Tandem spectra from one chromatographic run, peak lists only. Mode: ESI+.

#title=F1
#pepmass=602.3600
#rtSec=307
  peak_mz    height
 116.0701      3950
 120.0800      3747
 136.0858      4912
 155.0810      3247
 183.1489      7983
 211.1440      9999
 213.1233      2778
 229.1550      3620
 244.1296      2690
 245.1164      4592
 249.1708      3501
 277.1656      6782
 326.2071      5112
 602.3649      3808

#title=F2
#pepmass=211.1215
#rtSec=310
  peak_mz    height
 106.0640      1593
 120.0801      3049
 122.0957      2378
 132.0802      1654
 134.0957      5400
 146.0957      2663
 147.1031      2333
 151.0447      3869
 164.0527      1433
 166.0685      3217
 170.0964      2492
 179.0760      9999
 180.0790      1139
 198.0912      2082

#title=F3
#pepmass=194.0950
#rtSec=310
  peak_mz    height
 106.0642      1991
 108.0796      1648
 120.0794      2428
 132.0803      1543
 135.0915      2001
 146.0961      2269
 150.0366      1622
 150.0903      1969
 151.0443      4597
 163.0867      9999
 164.0898      1584
 164.1075      4987
 179.0766      8271
 191.1180      2627

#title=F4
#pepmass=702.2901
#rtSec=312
  peak_mz    height
 116.0696      3535
 211.1444      5180
 227.1022      6816
 229.1547      4138
 230.1229      4177
 245.1136      4814
 326.2083      3320
 331.1294      7690
 359.1237      5483
 428.2126      2954
 430.1974      5473
 439.2915      7143
 458.1918      9999
 587.2341      8124

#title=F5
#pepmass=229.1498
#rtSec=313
  peak_mz    height
  97.0385      4277
 103.0527      2088
 104.0480      2871
 115.0536      2169
 118.0650      7026
 128.0622      6825
 130.0639      4577
 136.0747      2129
 152.0693      3252
 153.1036      2390
 175.0858      9760
 201.1015      6166
 214.1095      9999
 227.1526      3613

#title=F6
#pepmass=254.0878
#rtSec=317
  peak_mz    height
 106.0390       431
 108.0547      9999
 109.0575       587
 116.0488       378
 132.0553       395
 154.0650       287
 166.0650       335
 181.0760       798
 182.0818       255
 183.0911       624
 208.0871       926
 209.0932       251
 210.1023      1157
 226.0975       503

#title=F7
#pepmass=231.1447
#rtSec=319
  peak_mz    height
 103.0528      1673
 120.0801      4853
 128.0611      2187
 130.0652      3069
 143.0735      1633
 144.0804      4304
 146.0959      1721
 156.0808      1778
 170.0963      1699
 171.1038      1915
 184.1116      2524
 186.1273      9999
 187.0857      1761
 188.0926      1638

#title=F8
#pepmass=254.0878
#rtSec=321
  peak_mz    height
 108.0546      9999
 109.0580       580
 129.0695       643
 141.0694       720
 152.1062       538
 166.0654      1120
 167.0726       525
 168.0810       578
 181.0762       520
 183.0919       615
 208.0875       768
 210.1023      1213
 212.0706      1683
 225.1023       837

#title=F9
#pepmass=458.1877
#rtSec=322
  peak_mz    height
  96.0797      1148
 116.0698      2220
 122.0591       890
 140.0702      1361
 146.0963       895
 150.0544      2142
 168.0656      9999
 196.0606      6567
 241.1334       854
 243.1490       980
 269.1288      2357
 297.1237      2353
 343.1287      1479
 386.2082       991

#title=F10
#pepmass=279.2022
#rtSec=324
  peak_mz    height
 108.0547      9999
 109.0574       594
 116.0494       924
 120.0799       704
 143.0597      2563
 144.0438      5712
 145.0474       529
 206.0711       705
 208.0871       603
 220.0875       603
 233.0821      3501
 234.0865       558
 235.0978      2497
 261.0764       683

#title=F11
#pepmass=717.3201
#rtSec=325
  peak_mz    height
 120.0799       945
 130.0679      2973
 158.0635      1918
 227.1213      2690
 244.1656      2546
 255.1162      2392
 270.1812      6865
 271.1845       916
 402.1849      1044
 417.2494      1054
 645.3419      9999
 646.3447      3601
 647.3447       856
 717.3258      3249

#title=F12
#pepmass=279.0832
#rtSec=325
  peak_mz    height
 108.0546      9999
 109.0571       470
 116.0487       731
 143.0600      2190
 144.0438      5195
 145.0477       471
 192.0926       716
 206.0719       641
 208.0860       686
 220.0876       686
 233.0820      2883
 234.0866       518
 235.0974      2438
 261.0770       514

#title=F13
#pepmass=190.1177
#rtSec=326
  peak_mz    height
 106.0645       746
 108.0793       917
 118.0641       895
 120.0802      1460
 121.0868       584
 122.0951       728
 134.0960       596
 135.0917      1594
 150.0908      1322
 150.1271       767
 163.0867      9999
 164.0905      1083
 164.1073      3220
 178.1230       878

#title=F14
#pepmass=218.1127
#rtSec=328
  peak_mz    height
  98.0579      1780
 103.0527      1562
 104.0694      1409
 105.0321      9999
 115.0533      1703
 120.0803      4609
 128.0608      2944
 130.0653      1318
 143.0847      1882
 144.0802      2241
 168.1374      2190
 170.0954      2829
 171.1065      2279
 172.0825      1716

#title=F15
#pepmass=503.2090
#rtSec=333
  peak_mz    height
 116.0699      1855
 120.0802      1432
 133.0611      1180
 136.0755      1216
 155.0815      2204
 183.1494      1324
 184.0759      3816
 213.0865      1776
 229.0972      7021
 230.1138      9999
 231.1163       955
 233.1276      1008
 261.1231      1005
 337.2237      1328

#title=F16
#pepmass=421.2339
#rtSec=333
  peak_mz    height
 116.0698      9999
 124.0753       876
 149.0236       803
 170.0819      1794
 224.1254      3149
 237.1605      1234
 265.1544       662
 283.1653      6899
 292.2061      1199
 311.1601      3247
 338.2075      1752
 385.2453      3816
 385.7466      1579
 421.2390      2617

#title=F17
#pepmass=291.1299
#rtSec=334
  peak_mz    height
 110.0703      1925
 120.0807      1219
 132.0802      1274
 144.0452      1295
 155.0605      1387
 178.0861      2235
 200.1064      1183
 217.1334      9999
 218.1364      1396
 219.1476      1417
 245.1284      7802
 246.1312      1346
 247.1905      1265
 289.1437      1498

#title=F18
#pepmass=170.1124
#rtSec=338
  peak_mz    height
  97.0511      2304
  97.9669      3957
 106.0637      2566
 115.0528      3564
 116.9632      2043
 118.0663      2651
 122.0590      3391
 126.0541      9999
 128.0490      8041
 132.0428      4087
 146.0607      2610
 150.0538      2522
 168.0672      2130
 168.1363      2347

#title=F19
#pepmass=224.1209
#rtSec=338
  peak_mz    height
 120.0805      2654
 132.0818      1113
 136.0738      1313
 149.1068      1809
 150.1127      1327
 151.0863      2104
 165.1405      2104
 177.1377      2856
 182.0814       951
 191.1541      7665
 192.1609      1113
 205.1711      1045
 221.2007      9999
 222.2039      1943

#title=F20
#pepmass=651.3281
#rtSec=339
  peak_mz    height
 147.0757      1337
 169.1330       364
 227.1025       382
 229.1549      1177
 244.1292      9999
 245.1319      1286
 281.1494       689
 309.1444       464
 326.2079      1920
 327.2105       353
 380.2189       466
 408.2141       477
 427.2556       424
 651.3334       338

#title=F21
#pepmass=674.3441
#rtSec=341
  peak_mz    height
 116.0698      3230
 136.0862      3391
 164.0818      8422
 183.1490      7089
 208.0717      5805
 211.1439      8754
 249.1710      2793
 277.1658      9999
 326.2073      5805
 349.1504      4506
 487.3025      2392
 559.2872      4611
 602.3657      4004
 674.3492      5341

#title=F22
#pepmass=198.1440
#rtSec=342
  peak_mz    height
  98.0584      3674
 105.0690      5727
 107.0843      4624
 108.0797      7450
 120.0805      3051
 132.1007      8827
 134.0977      3027
 135.1030      3991
 136.0742      3650
 139.0857      2934
 142.1214      2593
 150.1267      8393
 151.0866      2253
 178.1237      9999

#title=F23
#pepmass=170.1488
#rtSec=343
  peak_mz    height
  96.0443      2807
  96.0796      2236
 104.0493      3464
 115.0535      4079
 118.0656      3728
 123.0630      1886
 128.0491      9208
 129.0712      2544
 130.0640      2632
 132.0444      9999
 133.0481      1710
 141.0700      1798
 145.0744      1842
 146.0595      3991

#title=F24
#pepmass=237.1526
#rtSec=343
  peak_mz    height
 103.0529      2888
 105.0687      5414
 106.0659      1677
 118.0629      4748
 120.0801      2263
 122.0949      9999
 130.0650      1940
 147.0900      1758
 157.0747      6142
 158.0826      2929
 161.1075      1576
 179.0645      1656
 191.1512      2221
 235.1226      5595

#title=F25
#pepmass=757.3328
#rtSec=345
  peak_mz    height
 147.0759       340
 170.0810       459
 217.1333      1719
 229.1544       315
 244.1294      1620
 245.1133      9999
 246.1174      1222
 250.1432       291
 269.1130       480
 366.1660       643
 425.1930       716
 485.2394       643
 489.2322       629
 513.2333       466

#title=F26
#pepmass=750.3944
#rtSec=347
  peak_mz    height
 147.0759       973
 169.1335      1141
 227.1028       245
 244.1290      9999
 245.1321      1110
 283.1651       245
 311.1602       331
 408.2129       379
 440.2503       298
 479.2857       234
 507.2809       230

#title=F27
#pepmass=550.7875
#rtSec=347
  peak_mz    height
 136.0749       926
 183.1491       343
 213.0867       543
 217.1336       481
 230.1136      9999
 231.1165      1071
 235.1442      1133
 245.1287       491
 263.1388      1023
 326.2069       453
 337.2236      1182
 360.1920       380
 365.2182      1188
 419.7259       649

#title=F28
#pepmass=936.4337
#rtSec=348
  peak_mz    height
 183.1491      2849
 230.1135      5541
 297.1234      9999
 298.1264      1893
 337.2233      4523
 343.1288      1678
 365.2185      2978
 425.1920      2929
 497.2027      2827
 594.3242      2519
 635.3546      1226
 679.3436      1490
 707.3379      4287
 708.3422      1687

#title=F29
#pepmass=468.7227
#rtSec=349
  peak_mz    height
 116.0700       337
 133.0602       593
 183.1490       820
 213.0876       929
 229.1543       427
 230.1134      9999
 231.1171       768
 257.1258       388
 297.1238      3066
 298.1276       596
 337.2236      1083
 343.1291       801
 365.2186       561
 425.2189       338

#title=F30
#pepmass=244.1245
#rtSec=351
  peak_mz    height
 105.0692      1920
 115.0544      2531
 120.0796      4677
 122.0954      2600
 128.0663      1954
 130.0634      2320
 138.0895      2810
 150.1274      2549
 155.0609      1832
 165.0788      2112
 168.1016      1832
 170.0965      2654
 194.1177      9999
 198.1261      2198

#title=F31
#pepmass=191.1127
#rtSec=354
  peak_mz    height
 106.0639       450
 107.0597       604
 108.0798       923
 117.0553       232
 118.0641       824
 120.0794       300
 135.0543       281
 135.0908      1507
 150.0907       465
 151.0861       580
 163.0867      9999
 164.0897       954
 164.1070      1199

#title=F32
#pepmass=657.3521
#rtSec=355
  peak_mz    height
 169.1332       395
 171.1492       743
 195.1140       422
 197.1273       536
 199.1442      1268
 213.1233       397
 229.1546      1935
 230.1575       433
 263.1393      3088
 264.1424       438
 360.1916      9999
 361.1952      1686
 427.2556       668
 459.2583       500

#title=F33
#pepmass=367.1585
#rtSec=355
  peak_mz    height
  95.0231      2934
 116.0695      4831
 120.0438      2697
 120.0797      7665
 128.0700      2392
 136.0747      2585
 185.1640      2291
 202.0977      9999
 202.1240      3374
 213.1591      2505
 238.0869      2043
 259.2173      2054
 289.1893      2291
 365.2253      6498

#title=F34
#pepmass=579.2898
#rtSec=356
  peak_mz    height
 110.0697      1744
 116.0698      4921
 120.0804      1598
 211.1435      3137
 223.1562      1627
 229.1540      4746
 247.1275      2018
 251.1506      3215
 326.2077      9999
 327.2097      2339
 345.1429      2856
 576.3516      4834
 577.3512      2632
 579.2834      1734

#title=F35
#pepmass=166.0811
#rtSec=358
  peak_mz    height
  95.0474       398
  98.0951       282
 102.0453       272
 103.0529      9457
 104.0561       735
 105.0440       770
 107.0490       352
 118.0636       282
 119.0479       297
 120.0798      9999
 121.0834       514
 126.0301      1481
 127.0372       307
 147.0428       972

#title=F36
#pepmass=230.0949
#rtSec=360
  peak_mz    height
 103.0532      2121
 111.0667      1926
 115.0530      2031
 120.0800      9999
 125.0824      1587
 128.0611      1822
 129.0692      4387
 141.0694      1610
 153.0477      3134
 154.1218      9306
 156.0805      9486
 184.1124      5156
 212.1069      4372
 215.0761      1334

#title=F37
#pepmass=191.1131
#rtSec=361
  peak_mz    height
 106.0643       362
 107.0595       770
 108.0797       795
 118.0644       625
 120.0798       222
 135.0544       322
 135.0914      1389
 150.0898       234
 151.0865       401
 163.0869      9999
 164.0905      1088
 164.1074       779

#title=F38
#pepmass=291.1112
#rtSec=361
  peak_mz    height
 112.0750      1211
 120.0801      1622
 130.0644      1374
 130.0856      5043
 156.0799      1295
 168.1381      3166
 169.0894      1186
 215.0760      8539
 216.0796      1864
 230.0998      1725
 242.0821      1579
 243.0914      9999
 244.0943      2445
 261.1030      1495

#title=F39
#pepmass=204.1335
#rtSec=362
  peak_mz    height
 103.0532      7055
 116.0483      6191
 120.0799      9999
 128.0490      1728
 130.0648      6157
 130.1640      2663
 132.1012      3774
 144.0443      6738
 150.0889      1269
 155.0598      1269
 160.0246      1199
 171.0929      1357
 179.0832      1710
 180.0866      1323

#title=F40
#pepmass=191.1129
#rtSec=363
  peak_mz    height
 106.0638       375
 107.0595       663
 108.0800       643
 118.0645       760
 135.0545       341
 135.0912      1349
 150.0906       231
 151.0863       337
 163.0867      9999
 164.0898      1066
 164.1062       606

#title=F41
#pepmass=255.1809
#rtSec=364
  peak_mz    height
 110.0592      9769
 117.0693      1807
 129.0690      1685
 135.0915      2276
 138.0548      3259
 149.1064      1770
 168.0793      2191
 170.0969      1673
 177.1371      2850
 185.1076      9999
 213.1029      3718
 225.1385      4194
 239.1545      3899
 240.1613      2929

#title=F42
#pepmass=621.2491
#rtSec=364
  peak_mz    height
 116.0698      3542
 120.0799      2863
 146.0596      1140
 234.0763      2502
 244.1289      1413
 259.1442      1527
 285.1241      1368
 287.1387      1114
 331.1291      9999
 332.1319      1769
 359.1236      4938
 478.1970      2983
 506.1924      3144
 621.2562      2198

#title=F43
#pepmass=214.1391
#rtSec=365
  peak_mz    height
  98.0584      1062
 115.0537      1418
 126.1277      1223
 130.0857      2551
 132.1010      1181
 140.0494      4870
 141.0681      1055
 154.1219      9999
 167.0602      7118
 168.0619      1125
 169.0889      3816
 170.0948      1118
 185.0718      1454
 212.1421      1418

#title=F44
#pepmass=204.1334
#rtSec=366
  peak_mz    height
 103.0530       565
 116.0486      4580
 117.0514       634
 120.0799      1230
 123.0910       236
 130.0639       250
 136.0755       259
 138.1152       267
 143.0693       209
 144.0441      9999
 145.0467      1448
 160.0210       352

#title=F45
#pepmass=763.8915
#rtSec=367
  peak_mz    height
 147.0755       883
 229.1541      1050
 244.1292      9999
 245.1310      1470
 248.1244      1494
 281.1492       716
 309.1454      1244
 326.2090       817
 360.1927      1376
 491.2860      1462
 519.2794      1244
 620.3297      1633
 621.3317       718
 761.3514      1048

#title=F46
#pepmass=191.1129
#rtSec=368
  peak_mz    height
 106.0640       313
 107.0595       572
 108.0798       644
 117.0561       268
 118.0642       684
 135.0546       255
 135.0912      1252
 163.0866      9999
 164.0899      1037

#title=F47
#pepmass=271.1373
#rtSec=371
  peak_mz    height
 105.0324       828
 129.0691      1223
 156.0805      2084
 163.0865      7304
 164.0901       739
 182.0961       501
 184.1123      1114
 191.1179      9999
 192.1214      1286
 202.0861       583
 212.1066      1440
 228.1019      2829
 229.1083       762
 256.0970      2466

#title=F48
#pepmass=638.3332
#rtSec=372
  peak_mz    height
 138.0908      1207
 184.0970      3271
 209.1647      1638
 237.1594      1175
 281.1497      9999
 282.1526      1368
 309.1445      7817
 310.1479      1313
 378.2025       990
 406.1970      1499
 491.2858      3420
 492.2897       884
 519.2809       886
 638.3387      1028

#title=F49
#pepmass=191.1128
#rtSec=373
  peak_mz    height
 106.0640       270
 107.0594       568
 108.0799       543
 118.0643       557
 135.0549       210
 135.0912      1233
 163.0867      9999
 164.0898       969

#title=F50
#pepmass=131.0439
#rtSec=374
  peak_mz    height
  95.0486      1061
 102.0452      1379
 103.0533      9999
 104.0562      1231
 105.0446      2903
 106.0450       223

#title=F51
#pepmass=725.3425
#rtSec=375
  peak_mz    height
 196.0604      2807
 197.1287      1841
 227.1029      1548
 229.1546      9999
 243.1493      1365
 245.1148      1415
 286.1766      1787
 297.1233      5493
 326.1711      2585
 326.2069      1383
 343.1286      3462
 383.2292      7031
 384.2316      1476
 497.2041      1830

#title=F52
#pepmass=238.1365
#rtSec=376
  peak_mz    height
 120.0806       575
 136.0991       333
 150.0904       365
 152.1427       864
 162.1153       650
 163.1232      5805
 164.1266       906
 179.1540       565
 192.1628      1155
 205.1698      1799
 206.1770      2010
 207.1807       388
 235.2168      9999
 236.2196      1588

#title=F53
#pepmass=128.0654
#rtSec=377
  peak_mz    height
  95.0468       773
 102.0460       374
 103.0527      9999
 103.0799       424
 104.0568      2020
 105.0440      2419

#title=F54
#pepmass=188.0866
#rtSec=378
  peak_mz    height
 106.0644       382
 107.0592       531
 108.0797       764
 118.0648       747
 135.0544       314
 135.0911      1096
 150.0909       221
 163.0866      9999
 163.1225       244
 164.0903       814
 164.1062       663

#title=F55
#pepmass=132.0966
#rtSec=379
  peak_mz    height
 102.0446       989
 103.0544      9999
 104.0567      3352
 105.0446      5219
 116.9898      1208
 130.0688      1153

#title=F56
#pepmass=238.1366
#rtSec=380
  peak_mz    height
 105.0689      1043
 122.0956       843
 152.1424      1097
 163.1228      6450
 164.1274      1589
 179.1535      1194
 192.1613      1800
 205.1682      2395
 206.1777      2170
 210.1027      5712
 211.1041      1006
 235.2171      9999
 236.2200      1771
 238.1366      1929

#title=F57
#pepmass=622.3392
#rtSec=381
  peak_mz    height
 116.0699      2015
 120.0797       788
 169.1334      9999
 170.0813      1505
 170.1368       718
 197.1287      3676
 229.1545      4494
 283.1649      2412
 311.1601      2707
 312.1922      1304
 326.2066      1958
 408.2129      2881
 479.2856      2070
 507.2818      2048

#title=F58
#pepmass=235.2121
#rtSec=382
  peak_mz    height
 105.0686       971
 120.0804      1143
 122.0950       804
 163.1230      3601
 168.1029       587
 177.1381       582
 183.0912       663
 192.1615       991
 193.0757      1244
 205.1703      1047
 206.1771      1477
 210.1027      9999
 211.1048      1214
 235.2161      7900

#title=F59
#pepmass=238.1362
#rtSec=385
  peak_mz    height
  96.0798       357
 108.0799       237
 110.0592       326
 149.1069      9999
 150.1100      1266
 151.1221       524
 152.1426       494
 191.1532       213
 192.1614      3523
 193.1667       582
 210.1021       743
 235.2167      9276
 236.2193      1666
 238.1344       298

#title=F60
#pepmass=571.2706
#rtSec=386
  peak_mz    height
  96.0794      1173
 146.0958      1210
 168.0654      5058
 183.1491      1518
 196.0605      5253
 229.1543      9999
 230.1580      1484
 243.1490      1996
 269.1279      1339
 271.1431       998
 297.1231      3405
 343.1278      3930
 499.2905      1477
 571.2762      1152

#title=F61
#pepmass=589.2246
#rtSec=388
  peak_mz    height
 116.0696      4489
 120.0804      3703
 154.0494      2866
 202.0526      9999
 209.1640      2162
 217.1321      2544
 229.1545      2700
 230.0481      2130
 263.1403      1516
 299.1053      4311
 312.1922      6152
 327.1015      4323
 446.1743      2365
 474.1691      2961

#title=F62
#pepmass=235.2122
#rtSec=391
  peak_mz    height
  95.0230       561
 103.0532      2986
 105.0420       292
 120.0797      9999
 121.0815       518
 149.1068      2937
 150.1095       434
 152.1433       338
 170.0964       385
 192.1617      1267
 198.0914       454
 204.1489       596
 205.1560       475
 235.2161      4389

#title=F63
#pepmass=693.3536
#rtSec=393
  peak_mz    height
 120.0798      1930
 194.1176      9999
 195.1201      1283
 215.1058      1025
 217.1326       731
 226.1442      1081
 229.1549      6899
 245.1278       817
 302.1502       962
 376.2233      1514
 449.1920      6127
 450.1954      1289
 467.2019       831
 693.3594       854

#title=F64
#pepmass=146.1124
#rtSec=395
  peak_mz    height
  99.0159      1456
 102.0468      3037
 102.9944      1393
 103.0536      9999
 105.0422      3986
 105.0538      1582
 117.0561      2025
 122.0583      1709
 123.0645      1772
 128.0503      1393
 131.0472      1961
 142.0503      2405
 142.1591      1456
 143.0759      1456

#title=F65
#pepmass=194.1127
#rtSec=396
  peak_mz    height
  95.0356      1641
  96.0429      1201
  96.0799      6671
 108.0800      1721
 122.0588      2297
 123.0671      8338
 124.0750      7085
 138.1271      3819
 150.0905      1888
 151.0619      7043
 152.0699      9999
 153.0737      1229
 163.0864      4049
 164.1071      4758

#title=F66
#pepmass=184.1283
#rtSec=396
  peak_mz    height
  96.0781      1432
 114.0476      1387
 115.0533      9999
 116.0582      1477
 120.0779      1588
 129.0708      1141
 136.1100      1096
 139.0863      1074
 141.0659      1096
 142.0650      3132
 143.0675      1319
 144.0322       895
 153.0653      1163
 170.0616      4050

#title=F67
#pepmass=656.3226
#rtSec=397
  peak_mz    height
 126.0543       384
 170.0811       500
 195.1126       295
 263.1390      4199
 264.1424       637
 269.1496       778
 297.1445       520
 360.1917      9999
 361.1947      2014
 362.1969       238
 394.1971       300

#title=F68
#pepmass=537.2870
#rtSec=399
  peak_mz    height
 116.0696      3598
 183.1492       783
 184.0965      3244
 209.1648      1473
 235.1439       969
 281.1494      9999
 282.1100       720
 282.1525      1361
 309.1444      6782
 310.1480      1026
 394.2332      2971
 422.2282      3938
 423.2314       786
 537.2917      1462

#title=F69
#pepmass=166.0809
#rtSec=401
  peak_mz    height
  98.0587       538
 102.0475       300
 103.0536      7514
 104.0562       704
 105.0583       435
 108.0791       321
 115.0519       621
 119.0481       300
 120.0800      9999
 121.0820       352
 122.0603       745
 123.0067       424
 137.1151       300
 156.1305       300

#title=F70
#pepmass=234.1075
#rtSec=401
  peak_mz    height
 104.0486      2156
 105.0323       524
 117.0570       511
 118.0641       946
 119.0480      9999
 119.0698       848
 120.0526      1124
 120.0798      1260
 149.1083       482
 160.1126      1396
 170.0965       460
 188.1065      1781
 189.1100       432
 232.2064       378

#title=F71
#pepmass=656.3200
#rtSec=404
  peak_mz    height
 116.0702       310
 120.0795       364
 170.0818       890
 229.1552      1048
 263.1390      4267
 264.1423       541
 269.1503       776
 275.1396       572
 297.1439       502
 360.1918      9999
 361.1940      2391
 362.1975       363
 393.1807       486
 394.1935       424

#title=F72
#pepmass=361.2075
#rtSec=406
  peak_mz    height
 105.0684       596
 120.0800       933
 130.0850       658
 186.1167       935
 202.1231       574
 228.1021       806
 230.1175       547
 232.1332      3781
 233.1358       577
 240.1013       765
 271.2164      9999
 272.2198      1784
 342.1692       601
 361.2121      5068

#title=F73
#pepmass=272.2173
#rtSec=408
  peak_mz    height
 116.0693      1484
 120.0794       929
 121.0828       448
 130.0855       500
 143.0592       472
 185.1069       479
 190.1326       515
 197.1075       558
 225.1382       892
 226.1455      2724
 227.1505       677
 228.1004       573
 269.2013      9999
 270.2043      2214

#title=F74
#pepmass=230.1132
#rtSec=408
  peak_mz    height
  97.0281       938
 100.0750      2481
 101.0588      1395
 115.0531       838
 115.0746      2849
 120.0804       948
 128.0697      9999
 129.0714      1186
 141.0769       920
 143.0698      4087
 156.1023      1676
 160.0973      1005
 170.1174       805
 175.1238       887

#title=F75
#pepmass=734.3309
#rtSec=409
  peak_mz    height
 116.0697       743
 147.0755       951
 169.1338      1090
 197.1279       657
 229.1540      1000
 233.1279      1582
 244.1290      9999
 245.1322      1247
 261.1244       871
 297.2175      1108
 360.1909       765
 394.2700       706
 440.2508      2120
 730.4164       682

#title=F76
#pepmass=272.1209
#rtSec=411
  peak_mz    height
  95.0222      1593
 111.9844      2054
 116.0491      1506
 120.0799      1553
 129.9946       907
 144.0439      9999
 145.0480      1028
 164.1064       861
 179.1533      2719
 225.1375      1065
 226.1453      1243
 228.0690       821
 269.2010      7094
 270.2030      1448

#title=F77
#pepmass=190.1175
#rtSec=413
  peak_mz    height
 103.0531      4638
 106.0640       652
 108.0801       864
 118.0648       958
 120.0800      9999
 121.0825       667
 133.0880       503
 135.0913       900
 136.1117       828
 148.1110      1152
 150.0918      1700
 163.0867      6723
 164.1065      4633
 176.1055       582

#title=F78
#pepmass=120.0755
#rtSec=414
  peak_mz    height
  95.0492      2015
 102.0455      2095
 103.0539      9999
 105.0434      2964
 106.0480       593
 107.0669       435
 117.0545      1186

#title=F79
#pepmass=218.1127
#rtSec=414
  peak_mz    height
 103.0533      2529
 115.0536       856
 120.0800      9999
 121.0841       831
 128.0608       947
 129.0691       682
 132.1010      1068
 143.0857       859
 146.1165       685
 155.0858       772
 156.0801       806
 157.0890      1020
 172.1130       716
 200.1074       417

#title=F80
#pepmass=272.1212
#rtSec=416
  peak_mz    height
  95.0234      3059
 120.0804      4353
 144.0438      5956
 151.0850      2491
 163.0858      3625
 164.1073      2556
 179.1549      6230
 182.0976      4045
 189.0762      2717
 193.1334      9999
 205.1337      2751
 226.0861      2832
 269.2018      2993
 272.1246      4741

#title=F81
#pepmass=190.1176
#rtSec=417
  peak_mz    height
 106.0646      2232
 118.0642      2228
 120.0798      6137
 123.0540      3352
 132.0801      2080
 133.0883      3159
 135.0545      2110
 135.0911      2263
 148.1116      7519
 150.0810      2317
 150.0889      2944
 151.0867      4907
 163.0867      9555
 164.1068      9999

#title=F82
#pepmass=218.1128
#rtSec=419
  peak_mz    height
 115.0533      8969
 116.0578      1511
 127.0533      1052
 128.0615      9999
 129.0681      4265
 140.0495       868
 142.0646      4079
 143.0850      7597
 144.0878       867
 153.0688      1753
 154.0647       841
 155.0615      1504
 168.0807      1029
 170.0965      3689

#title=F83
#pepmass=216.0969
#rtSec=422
  peak_mz    height
 115.0533      8822
 116.0588      1268
 128.0613      9999
 129.0685      3938
 142.0645      4453
 143.0849      9569
 144.0875      1022
 152.0614       767
 153.0691      1629
 154.0660       749
 155.0623      1217
 168.0808      1074
 169.0877       752
 170.0961      5434

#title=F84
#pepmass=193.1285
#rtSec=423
  peak_mz    height
 106.0642      3435
 108.0797      2563
 120.0801      6186
 123.0542      3562
 132.0797      2795
 133.0874      5258
 135.0537      2610
 148.1112      9999
 150.0782      4008
 150.0897      2995
 151.0860      5776
 163.0866      9618
 164.1071      7553
 191.1179      2306

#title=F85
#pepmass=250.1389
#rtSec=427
  peak_mz    height
 103.0534       201
 120.0799      2335
 132.1013      9999
 133.1049       779
 190.1224      2162
 191.1264       349

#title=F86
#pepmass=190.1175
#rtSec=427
  peak_mz    height
  96.0800       901
 102.0904      1377
 106.0639      1178
 108.0793      1215
 120.0795      2357
 135.0918      1649
 136.1114      1423
 148.1109       846
 150.0916      2223
 152.0699      1114
 163.0867      9999
 164.1070      7719
 165.1102      1077
 176.1075      1132

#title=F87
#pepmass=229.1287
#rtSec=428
  peak_mz    height
 115.0535       951
 128.0615       950
 129.0691      3142
 141.0692      1661
 143.0721       442
 144.1013      2001
 156.0804      3213
 157.0835       491
 170.0960       818
 184.0751      3337
 184.1121      4062
 185.1154       433
 212.1068      9999
 213.1101      1424

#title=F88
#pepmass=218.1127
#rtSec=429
  peak_mz    height
 115.0532      6791
 116.0515      1822
 120.0803      1288
 128.0607      6523
 129.0688      2442
 132.1007      3305
 142.0640      5239
 143.0853      9999
 144.0871      1337
 146.1170      2551
 153.0706      2284
 168.0801      1337
 170.0962      2600
 191.0883      1215

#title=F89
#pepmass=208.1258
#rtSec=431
  peak_mz    height
  98.0589      6865
 114.0908      2141
 115.0534      3838
 130.0669      1958
 138.1266      3471
 147.0897      2375
 154.0751      5981
 162.0800      2741
 162.1158      4047
 177.1024      9657
 182.0952      8144
 189.1019      5483
 190.1102      9999
 205.1346      2715

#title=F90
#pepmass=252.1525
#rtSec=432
  peak_mz    height
 103.0532      1076
 106.0634       737
 116.0484       589
 120.0801      9999
 121.0635       572
 121.0842      1322
 128.0482       428
 132.1011      1681
 143.0597      2529
 144.0642       445
 180.1013       724
 207.1478       424
 235.1440       606
 252.1557      1398

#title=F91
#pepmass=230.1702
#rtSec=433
  peak_mz    height
 104.0491       513
 115.0540       534
 128.0614       384
 129.0689       756
 144.0797       408
 146.1170      9999
 147.1205       540
 156.0807      1426
 170.1549       618
 172.1110       379
 184.0759       493
 184.1117       583
 212.1064      1099
 228.1007       396

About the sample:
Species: Photorhabdus or Xenorhabdus
Instrument: impact
Study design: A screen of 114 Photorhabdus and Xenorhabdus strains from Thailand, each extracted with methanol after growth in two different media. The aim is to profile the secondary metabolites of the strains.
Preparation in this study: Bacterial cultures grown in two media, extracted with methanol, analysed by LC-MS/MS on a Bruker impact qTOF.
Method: Bruker impact qTOF LC-MS/MS
Material: bacterial culture extract
Extract: methanol
Dataset: PhotoXeno Thai screen
MassIVE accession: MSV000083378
